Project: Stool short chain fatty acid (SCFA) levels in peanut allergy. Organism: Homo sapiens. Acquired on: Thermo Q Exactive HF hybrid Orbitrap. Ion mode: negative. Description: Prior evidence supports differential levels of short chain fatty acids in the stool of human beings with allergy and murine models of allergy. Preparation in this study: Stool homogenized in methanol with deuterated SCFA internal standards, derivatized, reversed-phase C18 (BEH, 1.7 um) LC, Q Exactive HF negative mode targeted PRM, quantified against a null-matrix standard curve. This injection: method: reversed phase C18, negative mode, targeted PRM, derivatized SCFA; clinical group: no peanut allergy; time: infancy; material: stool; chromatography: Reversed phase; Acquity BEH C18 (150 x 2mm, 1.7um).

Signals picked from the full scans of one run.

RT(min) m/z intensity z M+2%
4.25 223.918 8.4e3 - -
4.25 443.866 2.8e4 - -
4.25 425.132 9.8e3 - -
4.25 341.906 6.4e3 - -
4.26 207.878 1.4e4 - -
4.26 489.872 8.7e3 - -
4.26 192.890 7.6e3 - -
4.26 188.949 7.1e3 - -
4.26 211.908 8.0e3 - -
4.26 244.940 6.9e3 - -
4.26 189.957 6.1e3 - -
4.26 301.935 2.5e4 - -
4.26 316.888 1.6e4 - -
4.27 387.835 9.0e3 - -
4.27 215.926 8.2e3 - -
4.27 377.858 1.3e4 - -
4.27 254.079 1.2e4 - -
4.27 164.035 7.6e3 - -
4.27 210.937 6.9e3 - -
4.28 182.921 2.5e4 - -
4.28 365.890 1.4e4 - -
4.28 166.014 1.2e4 - -
4.28 305.861 7.7e3 - -
4.28 401.926 6.9e3 - -
4.28 182.988 6.8e3 - -
4.28 199.097 6.6e3 - -
4.28 344.980 5.9e3 - -
4.28 223.902 1.7e4 - -
4.28 406.258 1.6e4 - -
4.28 199.002 1.1e4 - -
4.28 353.857 9.8e3 - -
4.28 313.088 5.6e3 - -
4.29 338.111 1.2e4 - -
4.29 171.940 6.6e3 - -
4.29 226.898 5.6e3 - -
4.29 339.912 1.5e4 - -
4.29 183.913 9.4e3 - -
4.30 312.936 9.8e3 - -
4.30 167.836 1.0e4 - -
4.30 168.002 8.3e3 - -
4.30 174.996 2.4e4 - -
4.30 369.922 1.4e4 - -
4.30 166.014 1.0e4 - -
4.30 237.888 9.8e3 - -
4.30 242.887 7.9e3 - -
4.30 287.919 7.3e3 - -
4.30 324.909 7.2e3 - -
4.30 309.880 7.1e3 - -
4.30 393.850 6.8e3 - -
4.30 154.927 6.5e3 - -
4.30 349.902 6.2e3 - -
4.31 169.050 1.0e4 - -
4.31 411.856 1.0e4 - -
4.31 384.876 7.8e3 - -
4.31 179.902 7.1e3 - -
4.31 181.937 1.6e4 - -
4.31 436.878 8.4e3 - -
4.32 323.939 7.8e3 - -
4.32 297.828 6.8e3 - -
4.32 154.918 2.7e4 - -
4.32 216.967 1.4e4 - -
4.32 387.876 8.6e3 - -
4.32 174.916 7.1e3 - -
4.32 222.886 6.1e3 - -
4.33 222.984 1.4e4 - -
4.33 355.856 1.3e4 - -
4.33 196.947 9.8e3 - -
4.33 363.889 8.3e3 - -
4.33 353.857 1.0e4 - -
4.33 216.909 6.8e3 - -
4.33 188.949 6.7e3 - -
4.33 385.869 6.1e3 - -
4.34 334.912 3.1e4 - -
4.34 345.865 7.8e3 - -
4.34 354.898 7.6e3 - -
4.34 277.937 7.3e3 - -
4.34 401.883 7.3e3 - -
4.34 320.892 6.2e3 - -
4.34 281.090 1.6e4 - -
4.34 415.867 1.1e4 - -
4.34 185.043 9.6e3 - -
4.34 423.844 9.3e3 - -
4.34 319.889 8.2e3 - -
4.34 198.921 7.4e3 - -
4.34 164.035 7.2e3 - -
4.34 281.915 7.0e3 - -
4.34 250.884 6.9e3 - -
4.34 219.845 6.6e3 - -
4.34 434.874 6.2e3 - -
4.34 271.902 8.7e3 - -
4.34 268.869 8.3e3 - -
4.35 219.931 2.2e4 - -
4.35 354.958 1.5e4 - -
4.35 181.016 1.3e4 - -
4.35 166.013 1.1e4 - -
4.35 483.855 9.0e3 - -
4.35 182.946 8.0e3 - -
4.35 169.833 7.5e3 - -
4.35 261.915 7.1e3 - -
4.35 255.919 6.3e3 - -
4.35 174.933 6.1e3 - -
4.35 179.034 5.7e3 - -
4.35 259.920 9.0e3 - -
4.35 222.906 8.1e3 - -
4.35 308.089 6.2e3 - -
4.35 180.812 5.9e3 - -
4.36 281.855 8.4e3 - -
4.36 235.864 7.0e3 - -
4.36 243.011 6.7e3 - -
4.36 155.034 6.0e3 - -
4.36 295.882 1.3e4 - -
4.36 187.934 8.8e3 - -
4.36 158.892 8.2e3 - -
4.36 211.908 7.8e3 - -
4.36 242.876 7.4e3 - -
4.36 192.890 6.6e3 - -
4.36 222.920 5.7e3 - -
4.37 199.059 1.3e4 - -
4.37 332.923 9.6e3 - -
4.37 383.852 8.6e3 - -
4.37 222.962 7.1e3 - -
4.37 301.878 6.5e3 - -
4.37 228.964 6.0e3 - -
4.37 210.937 5.6e3 - -
4.37 481.877 5.3e3 - -
4.38 354.896 8.2e3 - -
4.38 401.926 7.3e3 - -
4.38 255.922 6.2e3 - -
4.38 351.917 7.3e3 - -
4.38 271.902 6.6e3 - -
4.38 226.898 6.1e3 - -
4.39 199.899 2.5e4 - -
4.39 166.014 1.2e4 - -
4.39 161.893 8.7e3 - -
4.39 190.949 7.8e3 - -
4.39 442.895 6.0e3 - -
4.41 182.988 7.6e3 - -
4.41 433.837 7.5e3 - -
4.41 282.880 7.2e3 - -
4.41 214.970 6.8e3 - -
4.42 165.019 1.2e4 - -
4.42 189.921 9.8e3 - -
4.42 443.981 1.9e4 - -
4.42 155.071 8.3e3 - -
4.42 244.940 7.8e3 - -
4.42 182.946 7.7e3 - -
4.43 412.031 2.9e4 - -
4.43 482.057 1.8e4 - -
4.43 444.999 1.6e4 - -
4.43 408.082 1.3e4 - -
4.43 464.043 1.0e4 - -
4.43 453.033 1.0e4 - -
4.43 447.975 9.5e3 - -
4.43 188.949 8.5e3 - -
4.43 468.063 7.8e3 - -
4.43 192.971 7.7e3 - -
4.43 175.941 7.7e3 - -
4.43 199.097 6.4e3 - -
4.43 199.899 2.3e4 - -
4.43 414.026 1.3e4 - -
4.43 408.004 1.0e4 - -
4.43 271.925 9.0e3 - -
4.43 236.912 8.0e3 - -
4.43 458.036 7.8e3 - -
4.43 189.889 7.1e3 - -
4.43 308.090 6.5e3 - -
4.43 284.955 6.4e3 - -
4.44 445.978 2.3e4 - -
4.44 428.041 2.2e4 - -
4.44 400.137 2.0e4 - -
4.44 441.088 1.9e4 - -
4.44 394.138 1.6e4 - -
4.44 368.064 1.6e4 - -
4.44 388.892 1.5e4 - -
4.44 180.912 1.2e4 - -
4.44 194.988 1.1e4 - -
4.44 451.033 8.3e3 - -
4.44 398.121 7.4e3 - -
4.44 410.030 7.4e3 - -
4.45 409.076 1.0e4 - -
4.45 154.923 7.5e3 - -
4.45 483.855 7.3e3 - -
4.45 437.910 7.3e3 - -
4.45 441.067 1.3e4 - -
4.45 195.924 8.0e3 - -
4.45 425.679 7.1e3 - -
4.45 242.876 6.5e3 - -
4.45 400.075 6.2e3 - -
4.46 301.031 1.2e4 - -
4.46 158.014 9.8e3 - -
4.46 326.855 8.6e3 - -
4.46 319.890 7.5e3 - -
4.46 434.970 7.3e3 - -
4.46 174.887 6.2e3 - -
4.46 174.914 2.4e4 - -
4.46 151.039 1.2e4 - -
4.46 180.929 1.1e4 - -
4.46 476.060 1.1e4 - -
4.46 406.996 1.1e4 - -
4.46 408.994 8.2e3 - -
